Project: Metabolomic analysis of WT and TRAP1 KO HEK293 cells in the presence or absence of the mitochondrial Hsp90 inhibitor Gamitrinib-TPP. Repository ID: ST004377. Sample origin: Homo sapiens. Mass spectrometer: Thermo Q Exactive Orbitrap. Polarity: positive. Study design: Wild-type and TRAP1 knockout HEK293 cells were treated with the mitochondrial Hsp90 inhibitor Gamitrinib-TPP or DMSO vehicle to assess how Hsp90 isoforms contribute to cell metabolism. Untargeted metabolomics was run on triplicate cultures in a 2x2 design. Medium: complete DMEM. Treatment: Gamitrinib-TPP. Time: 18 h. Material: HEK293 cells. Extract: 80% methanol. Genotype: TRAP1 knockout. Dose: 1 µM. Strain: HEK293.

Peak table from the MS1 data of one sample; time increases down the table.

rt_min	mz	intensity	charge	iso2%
7.04	79.054	1.8e4	-	-
7.04	184.133	1.5e4	-	-
7.06	167.083	1.7e5	-	-
7.06	292.053	1.5e5	1	-
7.06	250.042	1.0e5	-	-
7.06	144.081	1.0e5	-	-
7.06	391.094	9.5e4	1	-
7.06	251.077	7.8e4	-	-
7.06	118.065	7.7e4	-	-
7.06	286.036	7.4e4	-	-
7.06	264.054	6.8e4	-	-
7.06	327.063	6.6e4	-	-
7.06	584.172	6.2e4	1	-
7.06	410.138	5.3e4	-	-
7.06	413.084	4.9e4	-	-
7.06	368.039	4.6e4	-	-
7.06	578.155	4.5e4	1	-
7.06	77.038	3.7e4	-	-
7.06	473.097	3.4e4	-	-
7.06	416.143	3.4e4	-	-
7.06	413.155	3.1e4	-	-
7.06	332.045	2.9e4	-	-
7.06	534.191	2.7e4	-	-
7.06	562.176	2.6e4	-	-
7.06	270.005	2.6e4	-	-
7.06	432.120	2.6e4	-	-
7.06	394.161	2.6e4	-	-
7.06	556.173	2.5e4	-	-
7.06	104.062	2.4e4	-	-
7.06	330.037	2.3e4	-	-
7.06	154.086	2.2e4	-	-
7.06	437.103	2.2e4	-	-
7.06	164.067	2.1e4	-	-
7.06	454.019	1.8e4	-	-
7.06	421.137	1.7e4	-	-
7.08	149.060	1.8e5	1	-
7.08	369.112	6.6e4	-	-
7.08	194.085	4.2e4	-	-
7.08	305.081	3.6e4	-	-
7.08	172.075	2.9e4	-	-
7.08	518.213	2.8e4	-	-
7.08	479.114	2.5e4	-	-
7.08	457.120	2.5e4	-	-
7.08	308.027	2.4e4	-	-
7.08	188.068	2.1e4	-	-
7.08	537.166	1.6e4	-	-
7.08	531.000	1.6e4	-	-
7.10	139.098	1.1e5	-	-
7.10	150.077	8.1e4	-	-
7.10	268.008	7.4e4	-	-
7.10	103.054	6.3e4	-	-
7.10	243.170	2.9e4	-	-
7.10	327.008	1.5e4	-	-
7.12	160.097	5.0e4	-	-
7.12	76.076	3.9e4	-	-
7.12	237.087	3.7e4	-	-
7.12	177.991	3.0e4	-	-
7.12	233.149	2.4e4	-	-
7.12	245.149	2.3e4	-	-
7.12	147.998	1.8e4	-	-
7.14	370.154	3.9e4	-	-
7.14	439.112	2.5e4	-	-
7.14	171.137	2.2e4	-	-
7.14	111.092	2.1e4	-	-
7.14	191.048	1.6e4	-	-
7.14	129.054	1.6e4	-	-
7.14	181.015	1.5e4	-	-
7.14	182.025	1.4e4	-	-
7.14	170.154	1.4e4	-	-
7.16	148.097	1.1e5	-	-
7.16	134.027	6.5e4	-	-
7.16	133.109	5.2e4	-	-
7.16	148.042	4.0e4	-	-
7.16	357.109	3.4e4	-	-
7.16	379.171	2.3e4	-	-
7.16	215.077	2.3e4	-	-
7.16	544.170	2.2e4	-	-
7.16	154.061	1.9e4	-	-
7.18	363.126	1.2e5	1	-
7.18	335.127	2.7e4	-	-
7.18	510.186	2.4e4	-	-
7.18	382.158	2.1e4	-	-
7.18	185.092	1.9e4	-	-
7.18	472.227	1.8e4	-	-
7.20	132.094	1.3e5	-	-
7.20	103.087	1.3e5	-	-
7.20	106.086	1.2e5	-	-
7.20	132.081	4.1e4	-	-
7.20	164.071	2.8e4	-	-
7.20	130.098	2.0e4	-	-
7.20	142.948	1.8e4	-	-
7.20	164.143	1.7e4	-	-
7.22	200.176	3.8e4	-	-
7.22	376.154	3.6e4	-	-
7.22	187.180	2.5e4	-	-
7.22	261.121	1.7e4	-	-
7.22	398.136	1.6e4	-	-
7.24	152.070	5.7e4	-	-
7.24	416.260	4.7e4	-	-
7.24	127.123	2.2e4	-	-
7.26	255.119	1.9e5	1	-
7.26	329.142	1.6e5	1	-
7.26	342.170	1.2e5	1	-
7.26	364.152	9.2e4	-	-
7.26	213.098	7.3e4	-	-
7.26	345.187	6.2e4	-	-
7.26	261.043	6.1e4	-	-
7.26	214.091	5.5e4	-	-
7.26	224.088	4.8e4	-	-
7.26	361.164	4.2e4	-	-
7.26	460.224	4.0e4	-	-
7.26	162.076	4.0e4	-	-
7.26	389.150	3.7e4	-	-
7.26	174.112	3.3e4	-	-
7.26	454.004	2.8e4	-	-
7.26	383.146	2.6e4	-	-
7.26	157.134	2.4e4	-	-
7.26	115.050	2.1e4	-	-
7.26	236.021	2.0e4	-	-
7.29	271.096	1.2e5	-	-
7.29	192.040	9.1e4	-	-
7.29	205.120	6.6e4	-	-
7.29	348.174	4.9e4	-	-
7.29	204.139	4.0e4	-	-
7.29	326.192	3.5e4	-	-
7.29	75.031	3.5e4	-	-
7.29	367.169	3.0e4	-	-
7.29	86.094	3.0e4	-	-
7.29	112.087	2.2e4	-	-
7.31	79.990	5.6e4	-	-
7.31	258.170	5.4e4	-	-
7.31	411.142	4.0e4	-	-
7.31	438.242	3.8e4	-	-
7.31	389.160	3.4e4	-	-
7.31	145.050	3.3e4	-	-
7.31	162.112	3.1e4	-	-
7.31	136.089	2.3e4	-	-
7.31	298.061	2.3e4	-	-
7.31	147.113	2.1e4	-	-
7.31	104.107	2.0e4	-	-
7.31	251.068	2.0e4	-	-
7.33	269.088	1.8e5	1	-
7.33	217.092	8.4e4	-	-
7.33	332.096	6.7e4	-	-
7.33	215.139	6.4e4	-	-
7.33	175.119	5.0e4	-	-
7.33	373.182	4.9e4	-	-
7.33	417.158	4.9e4	-	-
7.33	152.070	4.4e4	-	-
7.33	207.081	3.1e4	-	-
7.33	133.063	2.8e4	-	-
7.33	167.031	2.4e4	-	-
7.33	136.021	2.3e4	-	-
7.33	369.134	2.0e4	-	-
7.33	152.056	1.9e4	-	-
7.35	202.107	2.0e5	1	18
7.35	184.097	1.0e5	-	-
7.35	368.055	9.3e4	-	-
7.35	118.081	6.5e4	-	-
7.35	205.120	5.9e4	-	-
7.35	346.073	5.8e4	-	-
7.35	395.164	3.7e4	-	-
7.35	132.056	2.4e4	-	-
7.35	367.059	2.2e4	-	-
7.35	374.183	2.1e4	-	-
7.35	493.145	1.8e4	-	-
7.35	243.097	1.6e4	-	-
7.37	204.110	6.6e4	-	-
7.37	299.091	6.3e4	-	-
7.37	85.028	3.8e4	-	-
7.37	505.174	3.4e4	-	-
7.37	461.210	2.3e4	-	-
7.37	153.066	2.2e4	-	-
7.37	432.238	2.0e4	-	-
7.39	280.055	6.7e4	-	-
7.39	346.084	4.4e4	-	-
7.39	322.040	3.9e4	-	-
7.39	221.115	3.5e4	-	-
7.39	209.103	2.3e4	-	-
7.39	128.082	1.6e4	-	-
7.39	362.058	1.6e4	-	-
7.39	290.078	1.6e4	-	-
7.41	209.092	7.2e4	-	-
7.41	305.124	6.4e4	-	-
7.41	483.193	4.6e4	-	-
7.41	324.090	4.3e4	-	-
7.41	220.127	3.9e4	-	-
7.41	283.114	3.1e4	-	-
7.41	187.116	2.4e4	-	-
7.41	202.144	1.8e4	-	-
7.41	472.029	1.7e4	-	-
7.41	102.066	1.5e4	-	-
7.43	156.042	1.6e5	-	-
7.43	304.074	5.5e4	-	-
7.43	349.059	3.8e4	-	-
7.43	340.068	3.5e4	-	-
7.43	235.165	3.4e4	-	-
7.43	327.077	2.7e4	-	-
7.43	370.046	2.0e4	-	-
7.43	354.285	1.9e4	-	-
